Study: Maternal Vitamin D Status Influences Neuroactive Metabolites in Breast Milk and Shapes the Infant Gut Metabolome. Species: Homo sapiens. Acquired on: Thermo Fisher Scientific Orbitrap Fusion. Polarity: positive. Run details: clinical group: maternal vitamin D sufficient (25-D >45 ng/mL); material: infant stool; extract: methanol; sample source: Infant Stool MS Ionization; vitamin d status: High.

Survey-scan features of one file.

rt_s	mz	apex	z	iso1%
848	371.3292	4.9e4	-	-
848	246.1564	2.6e4	-	-
849	223.1329	4.1e4	-	-
849	246.1512	3.5e4	-	-
849	118.0651	1.4e5	1	8
849	489.2987	6.8e4	1	26
849	368.2796	3.5e4	1	24
850	267.1664	7.4e4	2	30
850	402.2164	1.2e5	2	46
850	341.1471	3.2e4	-	-
850	236.6400	2.4e4	-	-
851	637.3219	5.0e4	1	45
851	364.2231	4.1e4	1	20
851	199.5730	2.4e4	-	-
852	440.2358	5.3e4	-	-
852	339.2195	2.6e4	2	34
853	499.3107	4.9e4	-	-
853	165.0910	3.6e4	-	-
853	544.3685	2.3e4	1	32
853	516.3373	6.1e4	1	34
853	166.0863	2.8e4	-	-
853	271.1176	2.5e4	-	-
856	222.1125	6.3e4	1	10
857	421.2582	4.5e4	-	-
857	304.1737	2.4e4	-	-
858	625.3221	9.7e4	1	38
858	319.1288	1.7e5	-	-
858	361.2328	2.6e4	2	48
859	302.1022	6.5e4	1	17
859	317.1496	4.2e4	-	-
859	320.1321	3.3e4	-	-
860	543.3370	3.7e4	1	36
860	378.7017	2.6e4	-	-
861	560.3633	5.7e4	1	29
861	454.3242	2.6e4	-	-
861	304.1373	2.9e4	-	-
862	315.1339	5.3e4	1	21
862	453.3207	8.4e4	-	-
862	301.1546	7.9e4	1	21
862	250.1819	5.1e4	2	26
